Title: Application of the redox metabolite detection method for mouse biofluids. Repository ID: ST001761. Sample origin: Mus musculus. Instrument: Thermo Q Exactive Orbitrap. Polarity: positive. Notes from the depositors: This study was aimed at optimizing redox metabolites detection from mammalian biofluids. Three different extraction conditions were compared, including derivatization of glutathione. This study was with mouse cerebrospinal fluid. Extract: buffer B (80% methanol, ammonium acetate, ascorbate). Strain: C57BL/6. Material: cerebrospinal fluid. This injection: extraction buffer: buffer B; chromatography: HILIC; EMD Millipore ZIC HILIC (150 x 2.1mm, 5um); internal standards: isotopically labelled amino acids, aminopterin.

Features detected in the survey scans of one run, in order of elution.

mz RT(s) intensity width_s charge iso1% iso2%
690.761 1197 3.0e4 15 - - -
74.098 1197 2.7e4 18 - - -
188.129 1197 2.0e4 23 - - -
124.076 1197 1.8e4 21 - - -
838.715 1199 3.1e4 6 - - -
668.779 1199 2.8e4 12 - - -
454.842 1199 2.7e4 20 - - -
140.107 1199 1.7e4 23 - - -
170.092 1199 1.6e4 18 - - -
115.075 1200 2.5e4 21 - - -
869.711 1200 1.9e4 12 - - -
531.815 1202 5.9e4 26 - - -
774.742 1202 2.6e4 26 - - -
484.843 1203 5.5e4 36 - - -
352.899 1203 4.3e4 23 - - -
549.803 1203 3.3e4 12 - - -
570.807 1203 2.7e4 12 - - -
332.900 1203 2.6e4 15 - - -
371.315 1203 1.7e4 18 - - -
546.792 1205 5.6e4 20 - - -
652.758 1205 4.6e4 26 - - -
692.747 1205 3.3e4 26 - - -
464.843 1205 3.3e4 17 - - -
842.704 1205 2.2e4 11 - - -
559.799 1205 1.9e4 9 - - -
122.006 1205 1.8e4 17 - - -
203.143 1205 1.8e4 21 - - -
136.112 1205 1.7e4 11 - - -
193.122 1206 2.2e4 17 - - -
213.185 1206 1.9e4 35 - - -
280.162 1206 1.9e4 29 - - -
170.100 1206 1.6e4 15 - - -
128.959 1208 4.5e4 8 - - -
674.747 1208 4.1e4 12 - - -
478.837 1208 3.3e4 11 - - -
608.776 1208 3.1e4 12 - - -
608.800 1208 2.7e4 9 - - -
714.765 1208 2.5e4 11 - - -
736.743 1208 2.3e4 12 - - -
760.218 1208 1.6e4 15 - - -
568.784 1209 7.2e4 12 - - -
436.840 1209 2.7e4 17 - - -
758.721 1209 2.5e4 12 2 73 -
480.820 1209 2.4e4 18 - - -
412.866 1209 2.4e4 9 - - -
820.727 1209 2.3e4 8 - - -
306.902 1209 2.1e4 21 - - -
292.882 1209 1.9e4 17 - - -
348.877 1209 1.8e4 18 - - -
121.101 1209 1.8e4 14 - - -
334.873 1211 5.6e4 18 - - -
330.876 1211 3.2e4 12 - - -
252.889 1211 2.6e4 24 - - -
346.894 1211 2.3e4 11 - - -
502.812 1212 7.6e4 15 - - -
478.793 1212 4.3e4 21 - - -
668.732 1212 2.9e4 9 - - -
284.920 1212 2.6e4 21 - - -
630.782 1212 2.4e4 12 - - -
240.930 1212 2.1e4 21 - - -
167.082 1212 2.0e4 39 - - -
203.956 1212 1.8e4 15 - - -
686.199 1212 1.7e4 17 - - -
202.933 1212 1.5e4 9 - - -
418.856 1214 3.7e4 23 - - -
430.822 1214 2.6e4 27 - - -
312.891 1214 1.8e4 14 - - -
390.830 1215 3.9e4 18 - - -
268.901 1215 3.6e4 21 - - -
562.766 1215 3.2e4 9 - - -
440.837 1215 2.8e4 24 - - -
518.786 1215 2.5e4 12 - - -
302.902 1215 2.2e4 17 - - -
187.096 1215 1.9e4 12 - - -
602.758 1215 1.9e4 12 - - -
277.179 1215 1.9e4 17 - - -
116.016 1215 1.8e4 17 - - -
107.085 1215 1.6e4 11 - - -
166.086 1215 1.6e4 12 - - -
372.829 1217 7.6e4 30 - - -
224.912 1217 5.5e4 18 - - -
324.859 1217 5.1e4 27 - - -
584.757 1217 2.4e4 15 - - -
500.869 1217 1.9e4 11 - - -
412.822 1218 6.3e4 20 - - -
456.812 1218 2.0e4 24 - - -
152.071 1218 1.8e4 20 - - -
382.843 1218 1.7e4 30 - - -
404.824 1218 1.7e4 8 - - -
340.833 1220 3.8e4 39 - - -
494.767 1220 2.6e4 27 - - -
434.829 1220 2.2e4 30 - - -
322.878 1220 2.0e4 15 - - -
155.990 1220 1.8e4 12 - - -
496.793 1220 1.7e4 14 - - -
308.856 1221 1.9e4 26 - - -
153.102 1221 1.9e4 30 - - -
141.102 1221 1.7e4 29 - - -
212.080 1221 1.5e4 15 - - -
200.128 1223 1.8e4 21 - - -
235.154 1223 1.7e4 24 - - -
182.009 1224 2.0e4 14 - - -
129.139 1224 1.7e4 26 - - -
217.180 1224 1.6e4 14 - - -
240.886 1226 1.7e4 20 - - -
78.956 1227 6.9e4 44 - - -
406.804 1227 2.6e4 42 - - -
350.847 1227 2.6e4 39 - - -
573.220 1227 2.5e4 44 - - -
125.037 1227 1.9e4 27 - - -
166.144 1227 1.8e4 9 - - -
155.082 1227 1.7e4 18 - - -
198.923 1227 1.7e4 14 - - -
83.060 1227 1.7e4 21 - - -
300.841 1229 3.8e4 33 - - -
242.910 1229 3.8e4 39 - - -
428.796 1229 3.4e4 33 - - -
268.863 1229 2.4e4 35 - - -
210.112 1229 1.9e4 17 - - -
194.154 1229 1.8e4 27 - - -
227.200 1229 1.6e4 27 - - -
200.173 1229 1.6e4 23 - - -
204.916 1229 1.5e4 14 - - -
258.883 1230 2.6e4 9 - - -
239.128 1230 1.9e4 20 - - -
202.892 1230 1.8e4 32 - - -
275.163 1230 1.7e4 12 - - -
165.091 1232 2.1e4 8 - - -
251.164 1232 1.6e4 6 - - -
322.832 1233 7.9e4 29 - - -
94.930 1233 7.9e4 32 - - -
388.803 1233 5.0e4 32 - - -
298.813 1233 4.4e4 17 - - -
178.873 1233 4.3e4 24 - - -
404.777 1233 2.6e4 21 - - -
446.796 1233 2.4e4 26 - - -
356.807 1233 2.3e4 26 - - -
212.912 1233 2.2e4 26 - - -
244.190 1233 2.0e4 29 - - -
420.798 1233 1.9e4 15 - - -
216.868 1235 5.1e4 21 - - -
354.826 1235 2.2e4 18 - - -
333.165 1235 2.0e4 45 - - -
510.741 1235 2.0e4 21 - - -
316.815 1235 1.9e4 15 - - -
166.098 1235 1.8e4 18 - - -
450.803 1235 1.7e4 15 - - -
284.875 1235 1.6e4 18 - - -
394.846 1236 3.2e4 29 - - -
316.869 1236 2.5e4 27 - - -
172.919 1236 2.2e4 23 - - -
324.830 1236 1.9e4 20 - - -
125.038 1236 1.8e4 20 - - -
444.769 1236 1.8e4 17 - - -
194.877 1238 3.0e4 27 - - -
338.805 1238 2.7e4 24 - - -
328.873 1238 2.4e4 27 - - -
238.891 1238 2.4e4 23 - - -
218.891 1238 2.1e4 27 - - -
366.822 1238 1.9e4 23 - - -
322.876 1238 1.9e4 8 - - -
173.165 1238 1.8e4 27 - - -
234.869 1239 5.5e4 29 - - -
98.984 1239 3.0e4 29 - - -
422.778 1239 2.7e4 21 - - -
284.837 1239 2.7e4 24 - - -
115.075 1239 2.0e4 26 - - -
124.076 1239 2.0e4 17 - - -
136.076 1239 1.9e4 30 - - -
243.980 1241 3.0e4 32 - - -
532.384 1241 1.7e4 14 - - -
250.843 1241 1.6e4 14 - - -
238.180 1244 2.0e4 18 - - -
159.100 1244 1.9e4 11 - - -
164.136 1244 1.8e4 9 - - -
356.890 1244 1.6e4 24 - - -
151.075 1245 2.0e4 36 - - -
127.050 1245 2.0e4 24 - - -
154.097 1245 1.6e4 9 - - -
139.018 1247 5.3e4 17 - - -
84.044 1247 2.0e4 45 - - -
152.924 1247 1.8e4 29 - - -
200.128 1247 1.7e4 9 - - -
277.179 1247 1.5e4 11 - - -
187.097 1248 1.8e4 20 - - -
175.131 1248 1.8e4 11 - - -
125.038 1250 2.5e4 6 - - -
208.133 1250 1.6e4 33 - - -
212.100 1250 1.6e4 6 - - -
